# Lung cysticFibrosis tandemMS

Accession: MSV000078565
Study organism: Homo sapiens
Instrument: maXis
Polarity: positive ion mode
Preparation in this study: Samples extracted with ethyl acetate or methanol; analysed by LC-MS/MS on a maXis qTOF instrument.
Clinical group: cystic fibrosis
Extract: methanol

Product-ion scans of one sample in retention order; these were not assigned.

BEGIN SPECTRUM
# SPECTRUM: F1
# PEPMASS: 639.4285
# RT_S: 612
132.0345=0.626
141.1005=0.663
150.9633=0.603
158.9619=0.615
184.1319=0.723
223.0509=0.615
224.0504=0.663
268.9349=0.783
361.3312=0.615
378.8745=0.663
430.9196=0.711
465.9409=0.603
481.2627=0.675
515.2883=0.844
554.2869=0.615
573.3474=0.759
619.3718=0.663
621.2993=1.000
END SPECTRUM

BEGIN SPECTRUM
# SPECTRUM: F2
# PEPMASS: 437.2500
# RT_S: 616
149.0238=0.723
206.9283=1.000
217.1070=0.769
227.2061=0.862
251.1955=0.692
265.9579=0.554
267.1565=0.707
273.1239=0.723
293.7561=0.631
304.9703=0.615
331.1675=0.800
333.3143=0.661
393.2906=0.569
399.1873=0.661
410.4953=0.569
417.1852=0.769
435.1483=0.953
435.2314=0.600
END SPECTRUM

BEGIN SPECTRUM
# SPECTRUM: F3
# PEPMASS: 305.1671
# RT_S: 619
160.9697=0.459
163.1631=0.415
216.9016=0.422
224.0892=0.311
236.1201=0.355
236.9829=0.274
257.0369=0.459
265.8604=0.296
274.1043=0.407
275.0406=0.355
288.2073=0.363
302.9583=0.467
303.1033=1.000
303.2180=0.341
END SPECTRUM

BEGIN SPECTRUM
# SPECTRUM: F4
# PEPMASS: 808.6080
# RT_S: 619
98.9902=0.088
146.9799=0.374
156.8668=0.076
179.8643=0.094
184.0734=1.000
184.1182=0.092
226.8731=0.077
226.9510=0.087
265.9577=0.077
271.7609=0.091
288.9136=0.074
313.2772=0.090
498.9050=0.106
525.5220=0.090
569.3856=0.091
599.5153=0.083
603.5387=0.132
806.5628=0.445
END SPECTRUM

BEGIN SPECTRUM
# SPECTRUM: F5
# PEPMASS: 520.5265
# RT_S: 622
107.0867=0.112
158.9669=0.091
218.2693=0.107
252.2659=0.115
253.2744=0.107
264.2670=1.000
265.2729=0.220
282.2820=0.105
350.1978=0.092
413.3701=0.107
424.0315=0.105
474.0059=0.098
485.2906=0.158
487.2560=0.107
503.4973=0.099
517.2299=0.110
518.3333=0.176
518.3705=0.135
END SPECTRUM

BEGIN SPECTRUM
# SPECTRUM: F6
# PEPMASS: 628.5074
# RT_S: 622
292.9212=0.077
294.2404=0.094
316.3520=0.072
322.9785=0.086
361.2744=0.086
420.6707=0.072
463.0766=0.077
528.2349=0.097
559.2298=0.079
560.2889=0.079
560.5014=1.000
560.5615=0.083
561.5005=0.484
569.3764=0.076
582.4819=0.080
583.4907=0.077
625.4117=0.097
625.4666=0.080
END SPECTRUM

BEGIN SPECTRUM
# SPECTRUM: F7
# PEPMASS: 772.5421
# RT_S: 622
125.0006=0.295
184.0713=1.000
185.9911=0.249
195.0191=0.253
226.9508=0.506
231.0818=0.245
294.9438=0.241
298.2536=0.274
313.2774=0.224
362.9232=0.409
427.2741=0.232
560.5109=0.346
562.4996=0.354
566.9390=0.224
578.9151=0.224
634.9007=0.224
730.2139=0.270
770.6053=0.367
END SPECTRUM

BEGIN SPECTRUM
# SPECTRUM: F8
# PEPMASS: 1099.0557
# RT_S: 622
197.9724=0.084
216.9311=0.083
226.9504=0.156
300.9913=0.087
301.2226=0.086
360.8510=0.084
362.9249=0.122
430.9070=0.084
543.5245=0.090
560.3171=0.095
560.4971=1.000
561.5026=0.349
561.9713=0.090
566.9246=0.087
620.6497=0.114
757.5844=0.089
771.5770=0.090
783.5579=0.103
END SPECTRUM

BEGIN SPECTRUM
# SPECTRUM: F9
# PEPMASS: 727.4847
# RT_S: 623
107.0806=0.405
184.0738=0.595
187.0672=0.336
199.1695=0.361
268.3088=0.393
279.2669=0.348
325.0629=0.310
361.0363=0.355
361.2759=0.570
362.2732=0.348
364.2635=1.000
560.4988=0.639
619.3322=0.310
641.3538=0.310
658.3840=0.367
685.2399=0.348
724.5179=0.544
725.5233=0.582
END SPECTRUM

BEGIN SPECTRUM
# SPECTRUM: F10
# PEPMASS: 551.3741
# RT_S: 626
117.9627=0.750
165.0135=0.684
193.0178=0.723
194.0121=0.974
209.1236=0.632
299.1066=0.632
305.1374=1.000
306.1415=0.921
317.7835=0.815
325.1568=0.776
398.2382=0.723
420.8017=0.658
436.2906=0.618
521.3808=0.776
543.8220=0.632
548.4992=0.684
549.2963=0.776
549.6973=0.736
END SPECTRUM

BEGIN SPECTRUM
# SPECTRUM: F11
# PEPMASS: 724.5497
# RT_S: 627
129.9904=0.573
146.9859=0.487
147.1211=0.461
187.0971=0.564
267.2086=0.470
279.2737=0.487
295.2345=0.496
311.3017=0.521
361.2749=0.974
362.2697=0.453
364.2622=0.795
408.2693=0.453
420.8831=0.530
441.1450=0.513
554.1887=0.470
582.9048=0.496
721.5279=1.000
722.5298=0.692
END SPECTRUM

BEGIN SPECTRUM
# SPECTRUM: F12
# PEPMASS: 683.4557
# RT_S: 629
135.0023=0.226
157.1113=0.312
158.9671=0.244
284.2663=0.201
300.9709=0.235
344.8650=0.239
478.1693=0.235
498.9013=0.248
509.4166=0.209
510.8500=0.214
521.3444=0.196
547.2139=0.205
550.9107=0.256
561.5003=0.226
562.5190=0.269
617.5184=1.000
618.5148=0.508
642.4379=0.222
END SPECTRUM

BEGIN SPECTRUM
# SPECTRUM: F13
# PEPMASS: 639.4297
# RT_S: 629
141.9835=0.374
142.9095=0.447
158.9610=0.398
197.9698=0.415
214.0343=0.398
238.8860=0.496
261.1394=0.480
265.9776=0.480
458.2988=0.447
482.7700=0.480
529.2235=0.480
560.3553=0.407
569.3254=0.398
569.3800=1.000
573.1429=0.463
576.4531=0.415
604.4022=0.520
637.3813=0.439
END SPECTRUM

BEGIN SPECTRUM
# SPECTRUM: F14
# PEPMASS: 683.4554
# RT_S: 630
190.0505=0.439
226.9550=0.523
317.2092=0.400
323.9271=0.392
324.0023=0.446
347.0854=0.369
482.1670=0.392
552.9860=0.392
560.5170=0.369
581.9210=0.408
613.3537=0.431
617.5062=1.000
618.5134=0.377
639.4462=0.385
649.4156=0.446
670.7755=0.454
679.2679=0.408
681.4413=0.400
END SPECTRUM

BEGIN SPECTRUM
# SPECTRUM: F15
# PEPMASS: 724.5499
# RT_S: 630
105.0686=0.333
135.0925=0.383
146.9803=0.333
158.1029=0.352
226.9514=0.537
266.3054=0.370
300.0674=0.364
317.9005=0.352
328.8944=0.358
361.2672=0.734
362.2940=0.383
364.2621=1.000
375.1125=0.383
542.4959=0.333
560.4988=0.370
684.2495=0.389
721.5205=0.753
722.5133=0.512
END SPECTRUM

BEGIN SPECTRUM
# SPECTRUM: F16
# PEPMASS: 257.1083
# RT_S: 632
167.0856=1.000
184.1132=0.460
199.1136=0.640
211.9410=0.380
214.1595=0.460
225.0493=0.400
239.1477=0.480
240.2533=0.460
255.1863=0.640
END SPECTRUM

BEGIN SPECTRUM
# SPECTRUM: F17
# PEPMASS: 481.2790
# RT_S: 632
192.1352=0.183
211.1337=0.302
226.9545=0.187
288.9277=0.217
313.9896=0.234
315.1575=0.179
343.9827=0.162
411.1570=0.208
441.1328=0.187
441.2968=1.000
442.2957=0.230
449.2511=0.170
470.7032=0.183
474.1062=0.251
478.2827=0.260
479.2347=0.217
479.2824=0.345
479.3372=0.238
END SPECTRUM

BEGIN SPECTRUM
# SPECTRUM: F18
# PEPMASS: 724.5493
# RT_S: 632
121.0979=0.308
144.0988=0.308
178.1319=0.389
200.1058=0.319
203.1779=0.341
232.8972=0.303
236.9283=0.308
244.9820=0.308
327.2333=0.313
330.2887=0.357
359.2584=0.400
361.2704=1.000
364.2613=0.459
413.9817=0.341
428.1552=0.308
583.5070=0.335
721.5245=0.784
722.5218=0.487
END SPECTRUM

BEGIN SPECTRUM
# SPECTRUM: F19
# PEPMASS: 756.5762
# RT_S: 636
109.1014=0.060
146.9808=0.206
158.9620=0.086
184.0738=1.000
185.0770=0.132
185.1024=0.070
206.0593=0.058
221.2245=0.063
337.0989=0.061
339.3380=0.056
467.8628=0.066
469.9435=0.061
483.2115=0.058
551.5024=0.084
573.4805=0.112
646.5439=0.067
712.1778=0.072
753.4926=0.092
END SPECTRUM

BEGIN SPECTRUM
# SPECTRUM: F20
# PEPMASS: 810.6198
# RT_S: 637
95.0885=0.091
108.0173=0.086
134.9977=0.088
137.1350=0.095
146.9816=0.173
177.1137=0.115
184.0731=1.000
185.0744=0.186
186.0781=0.120
265.9603=0.272
375.2473=0.096
393.3167=0.113
458.1753=0.103
604.5459=0.090
626.5773=0.098
627.5261=0.141
742.5777=0.108
808.5788=0.445
END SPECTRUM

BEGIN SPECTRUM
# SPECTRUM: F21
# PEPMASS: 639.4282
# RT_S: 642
134.9976=0.470
170.0914=0.540
184.8912=0.600
216.9252=0.620
226.9526=0.949
339.2906=0.450
368.9990=0.550
502.8188=0.450
553.2988=0.560
569.3094=1.000
570.3149=0.670
604.3575=0.490
620.5753=0.570
636.4254=0.450
636.6161=0.590
637.3844=0.470
637.4698=0.470
637.5853=0.630
END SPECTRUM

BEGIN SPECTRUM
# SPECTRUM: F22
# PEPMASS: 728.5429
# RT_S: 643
109.1034=0.261
123.1127=0.414
146.9813=1.000
184.0719=0.815
211.2101=0.261
239.2332=0.257
266.2823=0.257
306.1421=0.248
311.2067=0.266
361.2714=0.396
420.9113=0.248
462.4602=0.248
478.3079=0.279
523.4673=0.950
524.4756=0.522
545.4548=0.432
665.4368=0.243
724.5311=0.351
END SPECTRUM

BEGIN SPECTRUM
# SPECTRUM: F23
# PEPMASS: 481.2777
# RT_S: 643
128.8918=0.050
141.1264=0.060
142.1706=0.060
171.0580=0.069
185.0481=0.051
275.1297=0.062
315.1534=0.088
318.9367=0.053
346.8699=0.076
356.1649=0.055
411.7294=0.050
441.2958=1.000
442.2962=0.280
443.3089=0.059
445.1232=0.051
447.3716=0.060
479.2195=0.074
479.3701=0.058
END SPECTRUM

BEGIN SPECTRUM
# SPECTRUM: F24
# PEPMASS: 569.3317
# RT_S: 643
158.9621=0.552
216.9281=0.178
226.9512=1.000
240.2683=0.206
256.1447=0.175
271.1087=0.192
305.1299=0.164
309.0975=0.181
362.9210=0.206
363.9337=0.185
430.2111=0.212
482.2493=0.195
483.2634=0.192
511.2586=0.178
533.3407=0.192
533.8278=0.219
562.3674=0.175
567.3060=0.373
END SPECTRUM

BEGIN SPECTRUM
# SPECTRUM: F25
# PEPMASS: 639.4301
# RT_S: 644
197.1115=0.630
201.2359=0.671
226.9575=0.712
269.2452=0.699
352.8953=0.671
368.9614=0.671
431.9136=0.699
515.4109=0.781
551.8593=0.740
555.1919=0.685
570.9639=0.794
571.3062=0.671
574.3583=0.671
575.3696=0.712
615.0774=0.794
616.4103=0.836
629.9136=0.740
637.3634=1.000
END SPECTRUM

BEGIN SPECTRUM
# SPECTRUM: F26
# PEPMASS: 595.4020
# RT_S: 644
146.9789=0.455
173.0800=0.714
174.0821=0.536
198.9564=0.464
243.1172=0.527
264.9243=0.464
307.8890=0.491
312.3279=0.500
340.2981=0.696
449.7404=0.598
455.8873=0.473
521.1630=0.464
525.2809=0.688
526.2439=0.464
526.3078=1.000
563.8932=0.491
571.7050=0.580
574.8353=0.455
END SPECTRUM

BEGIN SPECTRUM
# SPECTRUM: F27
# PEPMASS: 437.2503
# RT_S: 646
111.0385=0.803
144.0821=0.939
157.0915=0.682
184.8834=0.667
213.0431=0.818
252.8793=0.591
268.1692=0.788
304.0438=0.803
320.8696=0.667
333.3547=0.621
365.1462=0.682
365.9450=0.773
370.9552=0.757
389.3125=0.636
409.4768=0.849
420.2635=0.742
434.3028=0.591
435.2287=1.000
END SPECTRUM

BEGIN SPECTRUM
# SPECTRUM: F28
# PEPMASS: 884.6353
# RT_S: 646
146.9777=0.392
173.0887=0.472
226.9500=1.000
232.9095=0.416
239.2399=0.472
265.1479=0.400
339.2981=0.400
386.2684=0.432
442.3057=0.464
457.2861=0.472
469.2844=0.512
504.3467=0.392
697.5269=0.448
815.5216=0.704
829.7946=0.432
849.5505=0.416
864.4952=0.400
881.5835=0.464
END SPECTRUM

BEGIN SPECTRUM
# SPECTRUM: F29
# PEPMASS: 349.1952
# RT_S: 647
123.1238=0.380
147.0729=0.430
156.0930=0.360
163.1074=0.450
203.0688=0.460
229.0693=0.480
243.2971=0.350
258.0462=0.580
261.1297=0.420
291.0687=0.540
304.2601=0.440
333.2745=0.530
347.1594=1.000
347.2632=0.560
END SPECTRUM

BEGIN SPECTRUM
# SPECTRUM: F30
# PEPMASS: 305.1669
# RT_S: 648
135.1132=0.433
149.0214=0.355
207.9541=0.369
231.1152=0.255
235.0149=0.397
246.0416=0.284
275.0375=0.574
277.0439=0.277
282.6918=0.305
287.1042=0.305
303.1093=0.255
303.1435=1.000
END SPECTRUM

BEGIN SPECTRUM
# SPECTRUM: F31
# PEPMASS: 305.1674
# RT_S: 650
95.0885=0.472
127.9968=0.536
129.9897=0.376
141.9384=0.400
158.9745=0.472
160.9764=0.312
172.1214=0.296
204.1702=0.320
225.8916=0.304
247.2884=0.280
263.2203=0.296
281.0619=0.384
303.1031=1.000
303.1311=0.912
303.1734=0.344
END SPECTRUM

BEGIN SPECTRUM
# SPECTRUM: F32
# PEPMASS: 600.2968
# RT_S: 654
150.1384=0.354
158.9672=0.430
184.0538=0.417
226.9489=0.382
267.1536=0.417
270.9782=0.500
326.0289=0.354
331.1715=0.423
363.1644=0.403
393.9148=0.333
394.8986=0.403
475.4502=0.333
561.5007=0.333
562.8403=0.354
587.4534=0.326
597.3142=0.458
597.3776=1.000
598.4892=0.396
END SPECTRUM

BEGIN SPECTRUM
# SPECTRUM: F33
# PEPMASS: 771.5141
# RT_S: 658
166.1681=0.258
184.0760=0.553
226.9525=1.000
244.1637=0.258
437.2115=0.243
441.2957=0.421
498.8969=0.496
499.9107=0.315
527.8789=0.243
577.5285=0.246
627.5141=0.296
634.8791=0.375
754.5519=0.379
756.5579=0.398
769.3691=0.258
769.4160=0.288
769.4799=0.265
769.6389=0.326
END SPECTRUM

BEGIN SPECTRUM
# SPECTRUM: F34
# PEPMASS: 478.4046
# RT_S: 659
127.1452=0.213
133.0860=0.246
147.0633=0.197
147.1839=0.205
149.0207=0.229
189.2177=0.205
212.2191=0.221
276.1706=0.205
309.1855=0.221
340.0129=0.217
371.2271=0.205
397.2423=0.201
413.0471=0.262
419.8922=0.217
425.2332=0.209
441.2938=1.000
475.1637=0.209
476.7957=0.254
END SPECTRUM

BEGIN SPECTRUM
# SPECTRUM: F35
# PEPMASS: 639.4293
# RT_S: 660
214.1103=0.484
265.9585=0.579
267.2026=0.600
284.0420=0.484
296.8644=0.568
339.2921=1.000
340.2962=0.516
341.3110=0.937
374.6623=0.547
387.2311=0.547
420.8880=0.495
437.1809=0.547
465.9248=0.589
529.2746=0.495
554.4473=0.495
569.3199=0.716
580.4637=0.526
591.2888=0.495
END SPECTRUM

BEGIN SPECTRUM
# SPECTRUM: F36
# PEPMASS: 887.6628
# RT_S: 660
265.9621=0.161
455.2664=0.122
455.3139=1.000
456.3184=0.323
457.2619=0.127
457.3231=0.164
469.9314=0.098
471.2884=0.138
502.1869=0.127
551.5176=0.096
571.4664=0.127
754.5340=0.112
755.5212=0.223
816.5131=0.178
820.5241=0.180
851.2683=0.119
872.5355=0.122
884.5969=0.161
END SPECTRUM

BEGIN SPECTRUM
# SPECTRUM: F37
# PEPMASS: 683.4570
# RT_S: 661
97.1032=0.744
197.9761=0.680
216.9344=0.680
226.9526=0.756
269.2061=0.693
285.0956=0.654
344.8726=0.705
401.9312=1.000
447.9113=0.744
479.3450=0.769
546.8514=0.744
557.2988=0.731
594.9222=0.705
613.3430=0.936
614.3616=0.975
617.5322=0.667
679.4653=0.705
681.3231=0.859
END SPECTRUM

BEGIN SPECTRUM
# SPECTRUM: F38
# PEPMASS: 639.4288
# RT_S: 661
133.0861=0.550
185.1269=0.637
226.9472=0.802
239.1629=0.604
266.9585=0.550
275.1864=0.560
295.1904=0.615
334.3398=0.572
339.2849=1.000
364.9181=0.572
439.9095=0.582
508.2995=0.560
541.5328=0.681
551.7613=0.660
569.3143=0.560
570.3203=0.604
575.9903=0.615
591.2738=0.956
END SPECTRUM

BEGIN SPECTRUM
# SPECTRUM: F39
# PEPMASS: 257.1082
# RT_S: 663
129.1585=1.000
133.9893=0.892
153.9404=0.946
184.8181=0.964
195.1247=0.679
196.0902=0.696
209.1175=0.821
END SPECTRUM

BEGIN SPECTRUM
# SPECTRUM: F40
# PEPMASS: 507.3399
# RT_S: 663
129.9941=0.930
171.0632=0.680
199.0936=0.708
263.1136=0.750
282.8155=0.861
316.1715=0.722
381.1742=0.722
385.7635=0.777
422.2204=0.694
423.5031=0.680
439.2163=0.653
441.2960=0.764
473.7590=1.000
496.8189=0.722
503.2740=0.736
504.8463=0.736
505.2659=0.722
505.3244=0.764
END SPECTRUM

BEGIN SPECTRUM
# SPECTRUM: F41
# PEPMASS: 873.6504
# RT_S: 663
110.9272=0.084
184.0718=0.119
226.9544=0.173
362.9332=0.153
390.8520=0.087
430.9080=0.087
441.2994=0.602
442.3024=0.190
454.8083=0.096
455.3099=1.000
456.3165=0.212
457.3223=0.156
621.4849=0.196
741.8810=0.103
804.5517=0.196
804.6783=0.094
805.5474=0.100
870.5853=0.086
END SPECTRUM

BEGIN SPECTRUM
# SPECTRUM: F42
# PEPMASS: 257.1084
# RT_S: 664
112.9860=0.531
168.0867=0.654
184.1751=0.630
189.1464=0.444
206.0450=0.568
214.1477=0.580
215.1066=0.790
239.1465=1.000
245.2154=0.704
255.1048=0.543
255.1874=0.494
END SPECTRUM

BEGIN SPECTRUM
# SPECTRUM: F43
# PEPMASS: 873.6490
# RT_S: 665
129.9897=0.112
146.9820=0.160
193.0019=0.112
226.0830=0.098
226.9523=0.225
317.1772=0.113
352.8963=0.115
362.9230=0.098
431.9091=0.105
441.2970=1.000
442.2987=0.293
455.3153=0.343
456.3142=0.316
621.4821=0.288
622.4914=0.137
804.5466=0.127
808.5830=0.108
811.6014=0.106
END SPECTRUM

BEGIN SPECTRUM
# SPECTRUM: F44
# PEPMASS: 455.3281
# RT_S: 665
184.8941=0.649
187.0401=0.689
302.3289=0.635
308.0775=0.757
315.1536=0.730
331.0957=0.676
335.1404=0.865
368.1554=0.757
370.9588=0.811
386.2096=0.824
389.3599=0.689
413.2655=1.000
435.6635=0.730
439.0752=0.662
453.2206=0.973
453.3506=0.716
453.3990=0.797
453.4480=0.743
END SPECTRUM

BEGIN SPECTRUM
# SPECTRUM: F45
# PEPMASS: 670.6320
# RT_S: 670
129.9845=0.550
133.9828=0.327
151.0468=0.407
158.9608=0.327
242.1630=0.377
265.9741=0.438
324.9273=0.327
403.2728=0.333
472.9032=0.333
535.4393=0.457
549.3063=0.383
587.3044=0.327
647.7647=0.407
665.9930=0.339
667.3979=0.913
668.1357=0.389
668.4099=0.438
668.4514=1.000
END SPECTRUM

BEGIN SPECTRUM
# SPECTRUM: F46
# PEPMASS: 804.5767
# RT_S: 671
111.1159=0.104
131.0853=0.108
146.9817=0.489
166.0603=0.134
184.0728=1.000
185.0786=0.106
200.9480=0.106
226.9478=0.295
375.2472=0.104
441.2955=0.119
477.3343=0.110
480.4166=0.110
537.9177=0.132
621.4841=0.140
670.6166=0.310
727.2821=0.108
800.4871=0.164
802.8853=0.123
END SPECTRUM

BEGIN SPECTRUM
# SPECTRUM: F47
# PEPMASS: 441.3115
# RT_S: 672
129.9851=0.232
133.0835=0.219
159.0547=0.211
188.9876=0.199
217.1010=0.228
221.1356=0.260
226.9606=0.199
275.0704=0.211
275.1108=0.252
284.0212=0.248
313.1612=0.260
315.1641=0.228
337.1424=0.207
384.9121=0.276
391.3006=0.260
406.2072=0.219
438.2392=1.000
439.2353=0.854
END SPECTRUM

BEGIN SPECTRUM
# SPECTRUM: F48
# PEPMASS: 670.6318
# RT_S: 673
158.9638=0.246
226.9511=0.386
229.1082=0.290
241.1048=0.266
308.8109=0.270
311.2875=0.275
362.9228=0.256
434.2066=0.241
460.2083=0.280
469.9156=0.251
498.8964=0.261
512.9695=0.338
667.4030=1.000
667.4811=0.285
667.9180=0.338
667.9592=0.251
668.4058=0.570
668.6115=0.381
END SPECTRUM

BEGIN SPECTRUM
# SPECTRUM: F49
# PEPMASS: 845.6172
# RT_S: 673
146.9835=0.230
158.9633=0.335
197.9696=0.199
226.9512=1.000
291.8938=0.214
334.9870=0.226
387.0853=0.218
459.7987=0.210
568.9255=0.234
599.5059=0.237
755.8147=0.199
766.0771=0.202
775.4944=0.214
777.5013=0.237
842.1601=0.199
842.6335=0.195
842.6826=0.241
843.5050=0.377
END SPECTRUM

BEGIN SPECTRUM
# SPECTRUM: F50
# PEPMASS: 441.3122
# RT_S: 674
139.0721=0.621
244.9478=0.649
248.1810=0.743
266.1659=0.621
273.1374=0.649
275.1154=0.662
299.1446=0.892
312.8555=0.621
321.3400=0.919
351.2043=0.703
369.1907=0.662
399.2474=0.703
425.0446=0.594
438.2420=0.743
438.2836=0.676
439.1924=0.662
439.3455=0.797
439.5048=1.000
END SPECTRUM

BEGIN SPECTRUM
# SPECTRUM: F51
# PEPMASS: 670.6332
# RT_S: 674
158.9611=0.243
167.0850=0.267
198.9564=0.243
226.9531=0.405
236.8763=0.276
254.0670=0.276
279.0612=0.243
328.9956=0.252
332.8317=0.248
401.9409=0.490
430.9075=0.252
464.9200=0.257
469.9238=0.338
528.3317=0.248
641.5208=0.295
667.4031=0.581
668.3561=0.300
668.4108=1.000
END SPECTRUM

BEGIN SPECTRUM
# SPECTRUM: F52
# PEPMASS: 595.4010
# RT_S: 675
213.1388=0.238
214.1129=0.234
228.0948=0.280
229.1085=0.298
255.2702=0.252
282.9631=0.284
315.1430=0.261
321.9965=0.238
347.0854=0.252
357.2889=0.261
391.9197=0.243
525.2877=1.000
525.3406=0.344
547.2662=0.394
560.4780=0.330
592.3843=0.312
593.3508=0.555
593.3943=0.431
END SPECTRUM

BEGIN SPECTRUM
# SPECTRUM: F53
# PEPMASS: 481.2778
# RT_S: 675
114.0629=0.200
120.9897=0.184
127.1452=0.224
129.0886=0.208
167.0309=0.176
218.1491=0.184
246.9320=0.180
284.2765=0.233
315.1928=0.188
320.9905=0.216
352.8840=0.208
375.2011=0.233
415.2577=0.188
427.8300=0.180
437.2220=0.237
441.2990=1.000
442.3137=0.249
479.3071=0.237
END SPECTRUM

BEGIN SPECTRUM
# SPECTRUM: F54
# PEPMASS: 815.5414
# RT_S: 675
158.1004=0.339
163.0744=0.317
173.0703=0.279
184.0712=1.000
185.0788=0.284
200.0017=0.284
243.9368=0.306
447.8985=0.279
455.3121=0.464
469.9222=0.300
542.8946=0.279
583.8692=0.437
614.8405=0.268
634.9016=0.273
635.5333=0.295
643.5278=0.273
812.5562=0.448
812.6074=0.770
END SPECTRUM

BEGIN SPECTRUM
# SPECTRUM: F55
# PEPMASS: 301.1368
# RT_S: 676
113.1426=0.493
167.0824=0.535
168.9235=0.507
169.1641=0.718
191.0309=0.873
217.1013=0.704
227.1553=0.888
283.1649=0.718
284.1725=1.000
297.7903=0.535
298.2849=0.690
299.1078=0.648
299.1331=0.746
299.1755=0.535
END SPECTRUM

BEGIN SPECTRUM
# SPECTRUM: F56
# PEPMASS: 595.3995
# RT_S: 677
127.0353=0.298
142.0570=0.399
190.8467=0.321
200.1057=0.417
214.1129=0.304
230.1153=0.280
272.1452=0.327
325.9102=0.292
325.9856=0.292
331.1714=0.333
361.1349=0.286
391.9112=0.524
525.2839=1.000
527.2985=0.292
592.3237=0.458
592.3906=0.518
593.1616=0.298
593.4266=0.321
END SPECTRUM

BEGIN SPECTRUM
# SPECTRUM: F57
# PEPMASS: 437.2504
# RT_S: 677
129.9875=0.505
164.0862=0.466
167.0335=0.505
168.0584=0.400
173.0179=0.600
227.2032=0.505
233.0065=0.495
233.0763=0.390
257.0341=0.533
279.1973=0.381
300.9778=0.571
315.9066=0.428
331.8487=0.533
339.2062=0.438
389.2756=0.600
406.3223=0.390
434.3397=0.714
435.2162=1.000
END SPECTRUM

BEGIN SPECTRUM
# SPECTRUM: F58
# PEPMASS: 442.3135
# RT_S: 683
109.0641=0.431
129.9866=0.441
142.0570=0.471
193.1265=0.431
215.0514=0.422
272.1650=0.451
275.1138=0.510
305.0958=0.471
315.1682=0.539
318.1135=0.579
340.3986=0.510
343.1310=0.500
360.1754=0.490
399.2235=0.422
402.2902=0.471
437.2346=0.461
439.2397=0.549
440.2335=1.000
END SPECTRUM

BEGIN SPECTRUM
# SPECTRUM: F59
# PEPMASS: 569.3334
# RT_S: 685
109.0827=0.243
144.9956=0.261
158.9640=0.474
197.9780=0.230
226.9521=0.880
227.9568=0.248
236.9892=0.252
259.9221=0.217
265.9611=0.385
305.1579=0.221
362.9235=1.000
430.9153=0.531
431.9105=0.283
522.5286=0.221
532.3811=0.296
546.3482=0.221
549.9767=0.226
567.3018=0.327
END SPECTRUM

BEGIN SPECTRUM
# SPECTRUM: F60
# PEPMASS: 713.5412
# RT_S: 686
158.9669=0.319
162.9980=0.251
226.9494=0.797
230.1121=0.266
259.2394=0.242
265.9504=0.309
353.2798=0.242
430.9089=0.348
485.9527=0.251
643.3605=0.246
644.5945=0.338
645.6485=0.261
662.7404=0.261
665.7156=0.246
710.4754=0.474
710.9543=0.256
711.4290=1.000
711.6306=0.261
END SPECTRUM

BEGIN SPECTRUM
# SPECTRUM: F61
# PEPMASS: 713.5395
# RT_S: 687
304.9673=0.168
430.9126=0.168
432.1991=0.168
480.2340=0.178
492.2629=0.178
520.9135=0.175
586.3884=0.171
643.0942=0.168
643.5189=0.229
644.5356=0.171
644.5977=0.291
645.5390=0.185
646.5902=0.181
710.0247=0.171
711.2339=0.219
711.4243=1.000
711.4843=0.175
711.6240=0.223
END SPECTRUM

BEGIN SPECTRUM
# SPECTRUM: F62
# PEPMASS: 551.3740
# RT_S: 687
142.0666=0.276
180.0890=0.299
203.0831=0.229
221.8644=0.238
253.1293=0.243
259.1277=0.290
262.2467=0.243
270.3302=0.220
363.1872=0.252
383.2519=0.224
412.9059=0.248
445.1493=0.271
481.2612=1.000
486.8969=0.224
534.5165=0.243
543.8502=0.229
548.3366=0.252
549.3478=0.514
END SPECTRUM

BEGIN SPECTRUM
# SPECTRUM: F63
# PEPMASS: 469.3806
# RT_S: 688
123.0908=0.339
129.9353=0.364
129.9873=0.697
134.0908=0.400
185.0781=0.339
197.9838=0.333
200.9570=0.364
226.9517=0.612
255.1462=0.291
265.9624=1.000
337.1355=0.352
352.3759=0.303
371.3267=0.339
373.2191=0.418
396.0655=0.297
398.1469=0.370
466.2162=0.297
467.2523=0.503
END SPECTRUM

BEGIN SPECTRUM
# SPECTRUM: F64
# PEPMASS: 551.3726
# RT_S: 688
122.0973=0.442
129.9852=0.418
141.1053=0.582
155.0658=0.426
186.0836=0.418
199.0995=0.369
292.2307=0.361
298.1646=0.377
342.1991=0.385
465.2490=0.369
469.3229=0.467
481.2567=1.000
482.2530=0.402
496.2786=0.508
535.4938=0.762
548.3625=0.541
549.3267=0.450
549.4548=0.369
END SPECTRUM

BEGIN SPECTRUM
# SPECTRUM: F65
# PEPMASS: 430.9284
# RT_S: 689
133.0814=0.069
158.9643=0.158
163.1102=0.069
165.0898=0.223
177.0912=0.049
217.8553=0.045
219.1345=0.061
221.1401=0.043
226.9515=1.000
227.9534=0.113
228.9549=0.068
264.0699=0.051
294.9480=0.049
429.1742=0.081
429.2433=0.062
429.2773=0.066
429.3182=0.229
429.3727=0.457
END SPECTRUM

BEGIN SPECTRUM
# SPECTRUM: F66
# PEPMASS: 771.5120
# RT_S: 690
221.2009=0.191
226.9519=1.000
270.9748=0.188
283.2643=0.215
353.1866=0.218
362.9312=0.483
375.1971=0.188
382.2979=0.185
430.9200=0.547
498.3860=0.218
498.9037=0.198
534.3296=0.191
566.8900=0.279
634.8796=0.275
701.3958=0.258
735.4872=0.228
767.5268=0.235
768.4509=0.191
END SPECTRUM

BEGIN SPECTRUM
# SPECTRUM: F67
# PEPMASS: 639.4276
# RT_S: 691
115.1577=0.329
197.8972=0.377
237.1091=0.425
332.0194=0.347
348.1762=0.359
430.9221=0.557
437.8674=0.365
455.1955=0.371
463.7756=0.365
498.9019=0.587
567.3239=0.347
569.3174=0.809
570.3369=0.359
593.5208=0.503
633.9499=0.359
636.1508=0.359
637.4778=1.000
637.8781=0.335
END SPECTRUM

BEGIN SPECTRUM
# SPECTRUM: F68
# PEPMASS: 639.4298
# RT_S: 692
158.9683=0.496
163.0999=0.471
262.1114=0.512
265.1187=0.471
265.9615=0.595
283.2578=0.521
302.2530=0.471
323.1973=0.504
337.2892=0.463
439.0254=0.504
504.3467=0.562
551.8314=0.496
554.3252=0.793
569.3150=1.000
571.3195=0.727
573.3530=0.521
637.3987=0.595
637.4780=0.471
END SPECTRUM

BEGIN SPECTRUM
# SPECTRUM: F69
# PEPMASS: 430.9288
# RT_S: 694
158.9637=0.230
165.0934=0.114
166.1157=0.072
179.1185=0.062
180.8936=0.065
221.1433=0.057
226.9524=1.000
227.9521=0.071
253.0629=0.057
311.2977=0.060
340.9346=0.057
360.2964=0.062
397.2347=0.059
415.2592=0.124
428.2432=0.094
429.1617=0.059
429.3216=0.209
429.3725=0.147
END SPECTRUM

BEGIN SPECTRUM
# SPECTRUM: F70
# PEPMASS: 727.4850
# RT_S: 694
124.9230=0.313
132.9897=0.398
146.9790=0.639
165.0137=0.374
184.0703=1.000
218.9198=0.349
226.9511=0.590
252.8762=0.325
265.9552=0.349
340.3324=0.374
431.2733=0.355
525.3000=0.386
553.0240=0.319
639.7236=0.325
661.4394=0.331
661.5693=0.319
706.1444=0.367
725.5661=0.410
END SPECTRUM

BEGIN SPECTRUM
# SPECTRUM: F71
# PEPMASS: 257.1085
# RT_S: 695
167.0798=0.487
168.0894=0.807
175.1178=0.539
243.8841=1.000
END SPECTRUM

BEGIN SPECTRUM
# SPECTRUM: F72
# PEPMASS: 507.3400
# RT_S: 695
138.1341=0.495
161.0231=0.514
226.9581=0.570
248.2093=0.523
273.0322=0.486
276.1575=0.476
301.1644=0.570
371.1851=0.486
381.2002=0.897
422.2561=0.645
437.2325=1.000
438.2363=0.766
441.2946=0.645
459.6971=0.495
468.3495=0.486
477.2391=0.598
504.2952=0.486
505.3987=0.486
END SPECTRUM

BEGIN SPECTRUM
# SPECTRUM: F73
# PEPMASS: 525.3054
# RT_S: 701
203.9600=0.711
227.2063=0.671
312.2118=0.645
388.8531=0.645
437.2387=0.671
447.4228=0.671
453.7351=0.737
455.3164=0.776
455.7513=0.855
481.2981=0.711
490.3091=0.842
494.2819=0.776
511.3764=0.816
522.5968=0.882
522.7582=0.737
523.2910=1.000
523.3904=0.658
523.5977=0.631
END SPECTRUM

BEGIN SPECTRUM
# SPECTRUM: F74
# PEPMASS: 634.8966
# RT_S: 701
141.1195=0.190
158.9643=0.473
226.9536=1.000
265.9689=0.180
274.9883=0.180
294.9335=0.187
362.9261=0.483
404.9080=0.194
430.1787=0.221
430.9146=0.901
432.9198=0.303
486.9054=0.180
498.9121=0.514
499.9080=0.323
569.3215=0.344
570.3079=0.235
570.3391=0.218
633.3954=0.398
END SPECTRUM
